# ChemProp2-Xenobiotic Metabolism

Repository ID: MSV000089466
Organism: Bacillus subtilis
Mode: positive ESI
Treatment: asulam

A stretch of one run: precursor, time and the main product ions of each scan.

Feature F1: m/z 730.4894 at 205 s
ProductMz	74.0971	147.1857	183.1624	185.1593	292.2282	294.2260	403.2920
Relative	100	15	80	15	4	2	3

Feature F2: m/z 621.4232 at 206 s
ProductMz	74.0971	147.1856	183.1624	185.1593	218.8462
Relative	100	9	53	15	5

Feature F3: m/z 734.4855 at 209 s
ProductMz	74.0971	75.1003	138.0706	147.1852	183.1626	184.1643	185.1595	224.1887	294.2237	353.9471
Relative	100	4	3	12	40	3	50	4	4	3

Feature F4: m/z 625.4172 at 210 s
ProductMz	61.0032	74.0971	147.1859	183.1631	185.1593	232.7354	246.2636	303.3296
Relative	3	100	12	22	40	4	4	9

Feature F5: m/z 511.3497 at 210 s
ProductMz	57.0707	70.0658	74.0971	85.0655	116.0709	182.1178	210.1128	229.1550	303.3221	307.1661
Relative	17	100	98	6	45	63	64	10	10	16

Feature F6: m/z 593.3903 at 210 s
ProductMz	65.9300	74.0970	142.0549	147.1864	183.1628	185.1601	303.3310	385.2387	518.0152	593.3879
Relative	5	28	3	4	12	4	5	3	4	100

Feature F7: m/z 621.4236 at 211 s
ProductMz	70.0658	74.0971	147.1857	183.1625	185.1597	218.8400
Relative	11	100	9	51	13	4

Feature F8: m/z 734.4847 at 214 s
ProductMz	74.0971	147.1859	148.1893	183.1625	185.1595	220.0422	220.0668	294.2260	379.1585
Relative	100	14	4	54	47	7	6	3	4

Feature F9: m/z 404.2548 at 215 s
ProductMz	57.0706	74.0971	75.1003	183.1626	202.0863	219.2744	303.3278	313.1546	331.1655
Relative	5	100	15	2	18	7	3	3	10

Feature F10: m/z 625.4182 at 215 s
ProductMz	70.0657	74.0971	123.9095	147.1856	151.0238	183.1627	185.1598	205.8740	221.1285	233.7471
Relative	5	100	4	7	4	28	26	4	13	4

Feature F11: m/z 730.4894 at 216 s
ProductMz	57.0708	74.0971	147.1857	183.1625	185.1596	219.0951	292.2270	294.2271
Relative	2	100	13	80	16	5	3	3

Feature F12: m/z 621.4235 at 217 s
ProductMz	74.0971	147.1859	183.1624	185.1594	218.7833
Relative	100	10	58	13	6

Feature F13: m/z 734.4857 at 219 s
ProductMz	74.0971	90.8828	147.1855	153.1459	183.1622	185.1594	220.7503	220.7734	295.2155	708.3713
Relative	100	4	13	4	55	51	11	7	4	4

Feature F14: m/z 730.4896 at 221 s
ProductMz	74.0971	147.1857	183.1624	185.1422	185.1591	217.8041	292.2269	401.2920
Relative	100	13	90	2	17	9	5	2

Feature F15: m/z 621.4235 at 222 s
ProductMz	74.0971	147.1857	183.1624	185.1590	220.1405
Relative	100	9	54	12	3

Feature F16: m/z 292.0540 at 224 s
ProductMz	57.0707	74.0971	105.0340	120.0809	166.0862	179.1181	218.0993	264.1119	274.1238	292.0543
Relative	3	53	53	9	3	5	4	4	28	100

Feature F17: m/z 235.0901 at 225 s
ProductMz	57.0705	60.0814	105.0337	117.0576	121.0110	148.0217	150.0372	176.0164	193.0432	235.0888
Relative	7	10	8	23	92	13	18	6	39	100

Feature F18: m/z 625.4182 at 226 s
ProductMz	74.0971	75.1007	147.1856	169.1855	183.1626	185.1589	187.0719	218.2634	410.3442	476.8381
Relative	100	5	11	5	25	35	5	25	5	5

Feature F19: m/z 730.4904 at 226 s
ProductMz	74.0971	147.1856	183.1625	185.1592	219.2162	219.2417	292.2273	303.3320	401.2924	403.2941
Relative	100	15	93	18	3	5	5	3	2	3

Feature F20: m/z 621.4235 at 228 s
ProductMz	74.0971	147.1861	183.1624	185.1593
Relative	100	10	52	14

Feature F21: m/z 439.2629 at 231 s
ProductMz	57.0707	74.0971	78.9535	175.8877	227.0816	231.1134	294.1602
Relative	10	100	3	3	6	11	11

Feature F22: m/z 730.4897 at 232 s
ProductMz	74.0971	147.1857	183.1624	185.1598	292.2283	401.2921
Relative	100	16	92	19	5	2

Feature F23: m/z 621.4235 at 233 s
ProductMz	74.0971	147.1857	183.1625	185.1595	217.2404	217.2658	303.3429
Relative	100	10	52	11	2	7	2

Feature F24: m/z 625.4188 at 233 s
ProductMz	74.0971	75.1002	147.1855	176.0879	183.1622	185.1599	210.1129	303.3384	512.4926
Relative	100	6	9	4	27	30	4	7	5

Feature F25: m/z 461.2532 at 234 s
ProductMz	57.0706	65.0655	74.0971	119.9860	132.0549	229.1330	243.1133
Relative	12	2	100	2	7	3	5

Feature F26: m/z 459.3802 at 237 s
ProductMz	57.0706	74.0971	90.0553	132.0554	271.2379	279.2365	350.2707	368.2762	446.8216
Relative	11	100	11	14	4	3	5	9	4

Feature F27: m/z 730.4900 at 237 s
ProductMz	70.0658	74.0971	147.1857	183.1624	185.1597	218.2427	292.2288	303.3214	322.1032	401.2925
Relative	5	100	14	94	19	11	6	3	3	2

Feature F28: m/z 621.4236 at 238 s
ProductMz	74.0971	147.1859	183.1626	185.1594	217.2431	217.2697	303.3418	322.1037
Relative	100	9	49	11	6	4	2	3

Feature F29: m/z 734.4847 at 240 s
ProductMz	59.0503	74.0971	75.1009	147.1858	183.1625	185.1595	303.3342	349.0894	500.4280	732.8516
Relative	4	100	6	15	48	41	6	5	5	5

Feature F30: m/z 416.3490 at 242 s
ProductMz	57.0707	74.0971	86.0970	132.1016	184.1696	212.1654	223.0869	251.0822
Relative	11	100	27	3	9	7	3	4

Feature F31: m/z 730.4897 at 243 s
ProductMz	74.0971	147.1858	183.1624	185.1593	220.1587	292.2273	401.2968	403.2921	531.1915
Relative	100	15	95	16	6	5	2	2	2

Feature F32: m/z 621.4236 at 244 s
ProductMz	74.0971	147.1856	183.1623	185.1594	218.7948	621.4178
Relative	100	10	51	11	5	27

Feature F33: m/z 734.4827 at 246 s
ProductMz	70.0658	72.9571	74.0971	95.8976	136.0759	147.1859	183.1629	185.1597	217.1345	294.2246
Relative	31	4	100	4	10	19	48	49	9	5

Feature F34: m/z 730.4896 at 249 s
ProductMz	74.0971	147.1857	183.1625	185.1587	292.2278	294.2250	401.2936	403.2872	518.7733	584.4071
Relative	93	13	100	19	5	2	2	3	2	2

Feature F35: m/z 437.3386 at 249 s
ProductMz	57.0706	74.0971	80.1073	90.0554	120.0818	121.9420	166.0863	207.1684	290.0901	303.3247
Relative	9	100	6	19	8	5	13	6	7	8

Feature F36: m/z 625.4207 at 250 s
ProductMz	50.0106	70.0658	74.0971	183.1616	185.1595	434.3649	444.1853	571.5818
Relative	6	10	100	20	29	7	6	6

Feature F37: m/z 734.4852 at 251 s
ProductMz	62.0255	73.0652	73.8899	74.0971	147.1852	183.1627	185.1597	303.3146	303.3504	729.1042
Relative	4	5	4	100	20	56	44	8	9	5

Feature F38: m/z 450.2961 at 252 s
ProductMz	57.0706	74.0971	86.0970	120.0811	160.1961	218.1537	303.3171	369.0342
Relative	10	100	5	16	3	3	3	2

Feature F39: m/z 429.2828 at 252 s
ProductMz	74.0969	219.1825	268.8941	387.2375	429.2819
Relative	5	10	2	13	100

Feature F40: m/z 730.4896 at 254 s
ProductMz	74.0971	147.1857	183.1624	185.1593	224.1735	247.0359	292.2280	294.2243	403.2918
Relative	100	14	100	21	3	2	6	4	3

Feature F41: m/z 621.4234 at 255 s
ProductMz	74.0971	147.1859	183.1624	185.1593	621.4172
Relative	100	11	53	14	15

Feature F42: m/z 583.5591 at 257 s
ProductMz	57.0706	70.0656	71.0862	85.1018	88.0761	114.0724	270.2796	295.2787	296.2758	583.5585
Relative	19	3	18	11	3	28	12	5	100	17

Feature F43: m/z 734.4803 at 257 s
ProductMz	74.0971	147.1856	180.9758	183.1625	185.1594	294.2272	303.3396	703.2245
Relative	100	15	5	48	52	5	7	5

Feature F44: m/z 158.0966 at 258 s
ProductMz	72.0815	78.9977	97.0081	102.0916	106.9923	113.0601	125.0028	130.0652	148.0182	158.0965
Relative	8	8	24	3	18	8	73	2	4	100

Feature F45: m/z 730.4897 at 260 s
ProductMz	74.0971	76.9836	147.1855	183.1624	185.1595	218.7576	292.2272	401.2927
Relative	100	2	13	82	17	7	5	4

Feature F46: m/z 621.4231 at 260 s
ProductMz	74.0971	147.1858	183.1624	185.1596	218.9437
Relative	100	11	52	14	7

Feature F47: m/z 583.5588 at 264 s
ProductMz	57.0707	71.0860	85.1014	114.0724	270.2789	295.2798	296.2758	583.5587
Relative	6	3	2	11	11	4	100	10

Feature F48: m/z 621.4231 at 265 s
ProductMz	57.0706	74.0971	147.1856	183.1624	185.1598	220.9219
Relative	3	100	11	53	10	3

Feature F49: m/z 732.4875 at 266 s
ProductMz	74.0971	144.1670	147.1853	151.1053	183.1624	185.1593	194.0924	222.2453	255.0007
Relative	100	2	10	2	61	29	2	4	2

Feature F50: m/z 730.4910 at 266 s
ProductMz	57.0705	59.0497	74.0971	147.1855	183.1624	185.1596	219.0107	292.2278
Relative	4	6	100	11	64	15	5	3

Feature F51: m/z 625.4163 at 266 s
ProductMz	74.0971	147.1851	183.1613	185.1592	198.2089	274.2176	403.4378
Relative	100	9	28	33	6	7	7

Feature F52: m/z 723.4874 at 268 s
ProductMz	70.0658	224.8860	229.1540	277.1131	389.9269	532.8155	584.9226	723.4869
Relative	27	6	15	6	5	6	6	100

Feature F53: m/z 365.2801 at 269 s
ProductMz	57.0707	62.9860	74.0971	144.0445	191.0856	234.1271	278.1170	288.1028	303.3351	347.3094
Relative	11	5	73	100	30	13	9	8	7	7

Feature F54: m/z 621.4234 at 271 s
ProductMz	74.0971	147.1857	183.1624	185.1591
Relative	100	9	49	12

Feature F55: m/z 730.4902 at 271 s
ProductMz	59.0497	74.0971	147.1856	183.1624	185.1592	218.1011	218.1269	292.2272	303.3180
Relative	3	100	13	69	14	6	4	3	2

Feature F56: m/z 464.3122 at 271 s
ProductMz	57.0707	74.0971	101.0578	120.0804	232.1124	259.1223	260.1075	303.3306	305.1274	306.0987
Relative	11	100	4	6	6	5	6	13	9	4

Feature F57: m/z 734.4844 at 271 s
ProductMz	58.9382	74.0971	147.1854	158.9686	183.1624	185.1594	219.1018	246.0662	303.3501	394.0377
Relative	5	100	12	4	49	53	24	4	5	6

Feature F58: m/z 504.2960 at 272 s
ProductMz	57.0705	74.0971	133.0650	160.9229	303.3409	329.1645
Relative	11	100	17	2	5	8

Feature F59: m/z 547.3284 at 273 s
ProductMz	212.1083	218.0270	218.0541	236.9961	239.1172	303.3144	328.2058	331.1804	331.2206
Relative	31	14	23	6	11	9	7	100	9

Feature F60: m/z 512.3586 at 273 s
ProductMz	60.0726	64.9629	74.0971	176.9117	183.1620	220.7618	303.3299	329.9124	464.2624
Relative	5	5	100	6	23	19	6	6	7

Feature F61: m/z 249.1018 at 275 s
ProductMz	105.0339	106.0370	118.0650	119.0689	131.0499	189.0660	217.9697	217.9967	231.0997	249.1024
Relative	38	2	2	2	2	68	4	2	2	100

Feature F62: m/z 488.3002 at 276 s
ProductMz	57.0706	72.0814	74.0971	80.9482	107.0857	119.0858	135.0801
Relative	12	2	100	3	3	46	10

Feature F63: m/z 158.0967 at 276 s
ProductMz	72.0815	78.9978	97.0081	102.0916	106.9923	113.0602	125.0028	130.0655	148.0186	158.0966
Relative	8	7	19	3	16	7	60	2	5	100

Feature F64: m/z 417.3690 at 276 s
ProductMz	57.0705	74.0971	80.9482	90.0553	119.0859	172.9265	219.0529	303.3244	326.2681	370.6769
Relative	11	100	5	11	4	3	10	3	4	3

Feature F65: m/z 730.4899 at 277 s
ProductMz	74.0971	80.9479	147.1856	183.1623	185.1592	221.2475	292.2260	294.2246	403.2884
Relative	100	2	12	85	17	4	4	3	3

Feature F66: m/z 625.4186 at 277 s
ProductMz	55.9693	61.9524	74.0971	83.1129	147.1855	183.1619	185.1593	190.9555	220.8214	340.8416
Relative	6	7	100	6	10	26	28	6	12	6

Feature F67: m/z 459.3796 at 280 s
ProductMz	57.0705	74.0971	90.0555	94.0864	132.0553	303.3314	305.3083	376.3231
Relative	10	100	6	3	7	16	4	4

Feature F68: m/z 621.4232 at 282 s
ProductMz	74.0971	147.1862	183.1623	185.1596	303.3292
Relative	100	8	47	13	3

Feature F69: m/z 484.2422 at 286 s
ProductMz	59.0498	62.9822	74.0968	124.9373	167.9792	183.8509	219.1944	303.3300	423.1886	484.2411
Relative	9	10	9	23	38	5	17	7	100	25

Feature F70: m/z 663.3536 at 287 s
ProductMz	57.0031	74.0968	217.9403	302.9215	303.3300	316.1826	663.3553
Relative	5	9	43	7	10	6	100

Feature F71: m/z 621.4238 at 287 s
ProductMz	74.0971	147.1853	179.9410	183.1625	185.1591	589.9358	621.4186
Relative	100	8	3	45	12	3	5

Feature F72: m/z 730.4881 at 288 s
ProductMz	59.0498	74.0971	147.1856	183.1624	185.1596	220.1026	220.1266	292.2278	339.8769	577.3918
Relative	8	100	9	80	15	9	5	6	3	3

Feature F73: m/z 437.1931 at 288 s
ProductMz	74.0971	210.1861	224.7427	303.1192	437.1917
Relative	11	10	10	5	100

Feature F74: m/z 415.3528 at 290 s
ProductMz	57.0707	74.0971	90.0556	119.0858	133.0649
Relative	12	100	7	38	12

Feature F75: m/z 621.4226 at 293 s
ProductMz	74.0971	114.0324	147.1858	183.1623	185.1598	224.7422	345.1066	512.6624	621.4204
Relative	100	3	11	50	13	7	4	3	21

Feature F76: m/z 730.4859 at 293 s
ProductMz	59.0498	74.0971	115.0755	147.1858	183.1624	185.1585	303.3387	427.7609	505.4781
Relative	11	97	11	14	100	22	8	5	6

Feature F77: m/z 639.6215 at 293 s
ProductMz	57.0707	71.0861	85.1019	114.0725	298.3106	303.3233	323.3105	324.3074	639.6222
Relative	9	5	5	15	10	2	4	100	12

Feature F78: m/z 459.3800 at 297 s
ProductMz	57.0706	60.0451	74.0971	106.0501	328.9669
Relative	12	6	100	14	3

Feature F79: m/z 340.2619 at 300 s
ProductMz	57.0706	60.0452	74.0971	76.0399	98.9847	106.0504	155.0467	211.1096	303.3281
Relative	13	3	100	3	48	5	6	2	3

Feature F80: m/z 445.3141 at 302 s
ProductMz	74.0971	91.0049	99.0931	303.3273	401.2480	445.3143
Relative	13	2	2	4	3	100

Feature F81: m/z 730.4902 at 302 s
ProductMz	74.0971	147.1857	183.1627	185.1593	303.3369	316.1034	587.3829	696.7168
Relative	100	11	63	15	5	4	5	4

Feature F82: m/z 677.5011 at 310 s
ProductMz	57.0707	59.0499	74.0971	81.0318	117.0915	132.0548	218.0925	303.3369	524.4507	619.3020
Relative	7	29	100	3	5	4	12	3	6	5

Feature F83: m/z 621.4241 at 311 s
ProductMz	59.0500	74.0971	119.9748	147.1856	183.1625	185.1597	247.2814	303.3296	429.7499	574.2127
Relative	5	100	4	10	59	14	3	7	4	4

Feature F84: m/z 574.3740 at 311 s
ProductMz	50.9251	52.9900	57.0342	57.0704	59.0498	74.0971	224.0446	355.0586	395.6840	527.3411
Relative	4	3	16	10	7	100	4	3	4	4

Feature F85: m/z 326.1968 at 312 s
ProductMz	153.0035	155.0191	171.0141	178.0347	194.0305	219.0871	221.1028	237.0975	260.1142	303.1810
Relative	15	19	100	2	4	3	14	41	3	27

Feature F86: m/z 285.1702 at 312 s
ProductMz	153.0036	155.0192	171.0141	194.0305	221.1028	237.0971
Relative	12	20	100	5	6	19

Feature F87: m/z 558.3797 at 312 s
ProductMz	57.0706	74.0971	133.1014	149.0962
Relative	11	100	12	2

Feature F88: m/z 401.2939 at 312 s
ProductMz	74.0971	80.9486	147.1860	183.1626	383.2751
Relative	100	4	3	13	2

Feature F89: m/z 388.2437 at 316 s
ProductMz	62.9824	340.2224	358.2328	370.2332	388.2434
Relative	100	14	90	7	93

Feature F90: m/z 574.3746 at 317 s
ProductMz	57.0706	59.0499	74.0971	81.9668	101.0599	147.0799	303.3178	358.2317	388.2435	424.1022
Relative	11	3	100	2	4	9	3	4	11	2

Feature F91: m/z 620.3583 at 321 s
ProductMz	59.0499	74.0971	75.1004	119.0858	133.0655	183.1627	184.1669	224.7669	349.0190
Relative	17	100	7	41	7	16	7	6	4

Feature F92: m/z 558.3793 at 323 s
ProductMz	57.0706	74.0971	133.1014	149.0960
Relative	12	100	12	2

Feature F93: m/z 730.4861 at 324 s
ProductMz	57.0708	59.0498	74.0971	80.9486	87.0443	147.1855	183.1624	185.1588	292.2258	303.3126
Relative	4	6	100	5	4	12	80	18	5	4

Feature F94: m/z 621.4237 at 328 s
ProductMz	59.0499	74.0971	147.1857	183.1624	185.1593	217.7921	621.4227
Relative	3	100	9	51	12	4	5

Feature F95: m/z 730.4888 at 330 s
ProductMz	57.0706	59.0499	74.0971	147.1856	183.1624	185.1594	292.2281	294.2250	401.2935	403.2906
Relative	3	3	100	13	77	17	3	2	3	2

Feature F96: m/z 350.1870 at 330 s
ProductMz	57.0706	74.0971	82.9671	89.0605	96.0788	97.9119	103.9347	132.0552	152.1087	289.2451
Relative	3	100	3	2	13	2	3	65	2	3

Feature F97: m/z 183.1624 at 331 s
ProductMz	57.0706	72.9376	74.0971	113.9640	131.9744	159.9689
Relative	8	3	100	14	10	3

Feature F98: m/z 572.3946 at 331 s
ProductMz	57.0705	59.0500	74.0971	89.0601	96.0785	117.0910	132.0551	133.1014	134.0523	185.1173
Relative	9	10	100	4	4	2	23	13	19	3

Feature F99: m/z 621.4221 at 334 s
ProductMz	59.0498	74.0970	147.1856	183.1623	185.1592
Relative	7	100	9	47	12

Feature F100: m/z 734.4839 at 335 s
ProductMz	59.0499	74.0971	75.1004	147.1858	183.1624	184.1654	185.1594	294.2256	403.2904	405.2889
Relative	5	100	3	16	58	3	56	5	3	2

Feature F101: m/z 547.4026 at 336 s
ProductMz	57.0706	74.0971	250.0628	303.3309	306.1244	362.1880	418.2506	474.3126
Relative	9	100	3	3	8	22	11	5

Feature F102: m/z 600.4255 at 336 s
ProductMz	57.0707	74.0971	89.0600	133.1012	171.1015
Relative	11	100	3	17	2

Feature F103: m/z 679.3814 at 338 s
ProductMz	74.0971	96.0788	132.0552	134.0521	183.1623	205.1443	241.1205	243.1182	350.1852	352.1838
Relative	59	7	100	19	23	18	15	7	7	8

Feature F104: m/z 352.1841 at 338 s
ProductMz	57.0705	74.0971	96.0791	132.0553	134.0523	303.2564	303.3171	303.3538
Relative	4	100	17	43	20	2	4	4

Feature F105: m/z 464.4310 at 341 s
ProductMz	57.0706	74.0971	96.0305	217.8173	303.3195	349.3890	396.8539
Relative	11	100	3	25	5	3	3

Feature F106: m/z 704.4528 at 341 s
ProductMz	57.0707	59.0497	74.0971	133.1015	147.0808	147.1858	170.0694	183.1628	185.1595	650.3994
Relative	7	7	100	5	13	3	3	24	11	3

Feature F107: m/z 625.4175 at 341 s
ProductMz	59.0498	63.0798	74.0971	75.1003	147.1859	156.0173	183.1626	185.1594	303.3446	529.4783
Relative	5	2	100	4	12	2	25	40	2	2

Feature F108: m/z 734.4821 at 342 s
ProductMz	59.0499	74.0970	75.1002	147.1854	183.1623	184.1651	185.1593	186.1625	294.2249	403.2924
Relative	8	100	2	12	53	3	50	2	4	2

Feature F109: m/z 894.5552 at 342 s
ProductMz	74.0970	147.1859	183.1624	185.1592	217.9083	292.2278	294.2232	303.3258	401.2939	403.2920
Relative	78	19	100	39	25	5	5	6	13	18

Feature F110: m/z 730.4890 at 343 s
ProductMz	74.0971	147.1859	183.1625	185.1594	292.2278	294.2256	401.2938	403.2917
Relative	100	14	92	17	4	2	2	3

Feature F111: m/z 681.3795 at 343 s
ProductMz	59.0499	74.0971	96.0791	132.0552	134.0523	183.1620	185.1598	205.1436	243.1172	352.1832
Relative	17	69	7	100	43	18	9	14	9	8

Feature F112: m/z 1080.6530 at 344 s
ProductMz	217.7937	289.1502	365.2516	369.1382	453.2466	498.2641	698.4822	738.4734	1062.6372	1080.6539
Relative	24	13	20	16	9	13	11	24	25	100

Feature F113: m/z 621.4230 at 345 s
ProductMz	74.0971	147.1858	183.1624	185.1594
Relative	100	11	56	14

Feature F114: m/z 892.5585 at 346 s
ProductMz	74.0971	147.1858	183.1625	185.1596	219.9312	219.9549	292.2286	303.3336	401.2932	403.2919
Relative	77	15	100	12	8	6	6	3	21	12

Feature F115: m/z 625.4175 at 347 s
ProductMz	57.0705	74.0971	75.1002	125.9513	147.1858	183.1625	184.1649	185.1593
Relative	2	100	4	2	9	22	3	33

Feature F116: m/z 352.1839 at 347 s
ProductMz	74.0971	96.0789	132.0553	134.0523	214.9853	303.3189
Relative	100	17	44	22	2	3

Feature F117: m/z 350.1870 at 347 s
ProductMz	74.0971	96.0788	122.8901	132.0553	303.3265
Relative	100	14	3	65	5

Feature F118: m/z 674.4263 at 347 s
ProductMz	59.0499	74.0971	147.1856	183.1624	185.1593	224.7628	534.8499	602.6069
Relative	30	100	12	61	9	9	7	7
